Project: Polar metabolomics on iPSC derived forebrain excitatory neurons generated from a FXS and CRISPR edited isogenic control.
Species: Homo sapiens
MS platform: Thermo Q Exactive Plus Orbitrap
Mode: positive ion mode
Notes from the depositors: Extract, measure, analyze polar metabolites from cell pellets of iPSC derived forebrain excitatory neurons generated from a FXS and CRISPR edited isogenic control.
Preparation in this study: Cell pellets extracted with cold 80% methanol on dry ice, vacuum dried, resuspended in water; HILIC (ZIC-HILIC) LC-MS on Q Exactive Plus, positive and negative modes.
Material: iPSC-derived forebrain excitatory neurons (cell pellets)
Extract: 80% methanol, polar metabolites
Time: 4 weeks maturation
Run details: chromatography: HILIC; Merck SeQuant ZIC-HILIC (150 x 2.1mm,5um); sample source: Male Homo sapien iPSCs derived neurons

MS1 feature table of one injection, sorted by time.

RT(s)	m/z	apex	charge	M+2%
32	132.121	5.0e4	-	-
32	112.040	4.4e4	-	-
32	164.071	3.0e4	-	-
32	200.093	3.0e4	-	-
32	146.071	2.5e4	-	-
34	172.133	1.1e5	-	-
34	158.986	3.0e4	-	-
34	178.086	3.0e4	-	-
34	140.093	2.8e4	-	-
34	157.046	2.8e4	-	-
36	171.076	3.2e4	-	-
36	234.149	3.1e4	-	-
38	158.093	3.5e4	-	-
38	123.075	2.4e4	-	-
39	100.087	4.5e4	-	-
39	223.119	4.0e4	-	-
39	141.085	3.7e4	-	-
39	102.055	3.6e4	-	-
39	438.379	3.4e4	-	-
39	152.093	3.2e4	-	-
39	135.055	3.1e4	-	-
39	175.144	2.7e4	-	-
41	127.087	4.6e5	-	-
41	160.087	4.0e4	-	-
41	129.139	3.3e4	-	-
41	114.075	3.2e4	-	-
41	192.047	2.9e4	-	-
41	101.060	2.9e4	-	-
42	211.144	4.4e4	-	-
42	133.097	3.0e4	-	-
42	238.180	2.8e4	-	-
42	145.076	2.5e4	-	-
42	245.150	2.5e4	-	-
44	130.154	5.7e4	-	-
44	118.092	4.2e4	-	-
44	237.164	3.3e4	-	-
44	163.133	3.3e4	-	-
44	74.095	3.3e4	-	-
45	118.090	8.4e4	-	-
45	118.082	8.3e4	-	-
45	108.064	4.1e4	-	-
45	126.128	3.4e4	-	-
47	85.077	2.8e5	-	-
47	189.123	3.1e4	-	-
47	228.196	2.8e4	-	-
47	232.169	2.7e4	-	-
48	72.081	4.5e5	-	-
48	122.071	3.6e5	-	-
48	139.087	1.4e5	-	-
48	132.166	4.6e4	-	-
48	277.095	3.9e4	-	-
48	203.184	3.4e4	-	-
48	219.124	2.9e4	-	-
50	114.128	2.1e5	-	-
50	106.087	1.8e5	-	-
50	195.123	7.5e4	-	-
50	188.129	4.0e4	-	-
50	134.118	3.9e4	-	-
50	182.129	3.2e4	-	-
50	296.116	3.2e4	-	-
50	101.116	3.2e4	-	-
50	165.066	2.5e4	-	-
51	335.158	3.6e4	-	-
52	198.124	3.2e4	-	-
54	160.901	3.7e4	-	-
54	274.910	3.2e4	-	-
55	130.166	3.4e4	-	-
55	127.062	2.7e4	-	-
57	198.149	3.7e5	-	-
57	230.139	4.7e4	-	-
57	208.022	4.2e4	-	-
57	206.117	3.7e4	-	-
58	184.133	3.4e4	-	-
58	159.121	3.3e4	-	-
58	174.055	2.8e4	-	-
58	83.086	2.5e4	-	-
61	169.142	3.3e4	-	-
63	130.154	7.9e4	-	-
64	130.163	5.8e4	-	-
64	131.165	4.0e4	-	-
64	269.211	3.7e4	-	-
64	550.628	3.5e4	-	-
64	189.123	3.4e4	-	-
64	178.036	3.1e4	-	-
64	177.066	2.8e4	-	-
66	185.092	4.2e4	-	-
66	208.170	3.5e4	-	-
66	168.946	3.2e4	-	-
66	147.080	2.6e4	-	-
67	164.082	1.3e5	-	-
67	182.092	7.6e4	-	-
67	186.112	3.8e4	-	-
67	234.149	3.2e4	-	-
67	192.102	3.1e4	-	-
67	200.093	3.1e4	-	-
68	131.156	4.3e4	-	-
68	140.107	3.6e4	-	-
68	196.080	3.5e4	-	-
68	160.087	3.1e4	-	-
68	197.092	2.9e4	-	-
70	238.180	4.0e4	-	-
70	165.066	3.0e4	-	-
70	126.128	2.8e4	-	-
70	105.074	2.6e4	-	-
71	162.066	4.6e4	-	-
71	175.090	3.4e4	-	-
71	101.060	3.2e4	-	-
71	89.108	2.9e4	-	-
73	152.118	3.9e4	-	-
73	156.138	3.6e4	-	-
73	141.139	3.3e4	-	-
74	141.983	3.2e4	-	-
76	71.061	4.5e4	-	-
76	142.061	3.7e4	-	-
76	128.144	3.6e4	-	-
76	168.102	3.1e4	-	-
77	168.076	7.8e4	-	-
77	163.133	3.9e4	-	-
77	89.060	3.1e4	-	-
77	156.113	3.0e4	-	-
79	208.023	4.1e4	-	-
79	179.119	3.8e4	-	-
79	133.101	3.5e4	-	-
79	179.081	2.4e4	-	-
80	191.085	4.6e4	-	-
80	157.170	4.3e4	-	-
80	209.201	4.0e4	-	-
80	160.076	3.8e4	-	-
80	268.104	3.5e4	-	-
80	213.127	3.4e4	-	-
80	208.144	3.3e4	-	-
80	141.085	3.1e4	-	-
80	208.119	2.9e4	-	-
82	113.071	4.6e5	1	-
82	134.071	2.4e5	-	-
82	120.102	1.7e5	-	-
82	99.092	1.7e5	-	-
82	146.118	1.3e5	-	-
82	118.082	9.2e4	-	-
82	161.071	3.9e4	-	-
82	101.116	3.2e4	-	-
82	178.086	3.1e4	-	-
82	228.196	3.0e4	-	-
82	214.984	3.0e4	-	-
83	126.066	2.7e5	-	-
83	152.082	2.3e5	-	-
83	143.118	8.8e4	-	-
83	130.098	8.5e4	-	-
83	337.296	4.4e4	-	-
83	178.061	3.9e4	-	-
83	193.122	3.6e4	-	-
83	89.108	3.2e4	-	-
83	158.093	3.2e4	-	-
83	192.124	3.0e4	-	-
83	157.046	2.7e4	-	-
85	154.098	2.2e5	-	-
85	125.082	2.0e5	-	-
85	166.098	1.8e5	-	-
85	218.104	4.9e4	-	-
85	199.152	4.9e4	-	-
85	180.088	4.4e4	-	-
85	197.103	4.0e4	-	-
85	192.102	3.8e4	-	-
85	177.139	3.5e4	-	-
85	182.129	3.2e4	-	-
85	149.074	3.2e4	-	-
85	188.107	3.0e4	-	-
85	335.196	2.9e4	-	-
85	210.124	2.5e4	-	-
86	129.139	3.3e4	-	-
86	222.098	3.2e4	-	-
86	140.126	2.7e4	-	-
87	203.093	3.1e4	-	-
89	128.107	1.0e5	-	-
89	144.077	4.6e4	-	-
89	168.102	4.0e4	-	-
89	127.062	3.4e4	-	-
89	139.061	3.2e4	-	-
90	138.066	2.3e5	-	-
90	138.103	1.4e5	-	-
90	141.102	1.3e5	-	-
90	195.122	7.8e4	-	-
90	200.093	4.2e4	-	-
90	421.173	4.0e4	-	-
90	160.901	4.0e4	-	-
90	178.132	4.0e4	-	-
90	184.133	3.2e4	-	-
90	196.080	2.6e4	-	-
92	145.097	1.0e5	-	-
92	172.170	4.4e4	-	-
92	207.157	4.1e4	-	-
92	178.036	3.0e4	-	-
93	137.090	4.6e4	-	-
93	178.130	4.2e4	-	-
93	158.986	4.1e4	-	-
93	206.117	3.9e4	-	-
93	225.123	3.8e4	-	-
93	108.064	3.2e4	-	-
93	173.078	3.2e4	-	-
93	193.002	3.0e4	-	-
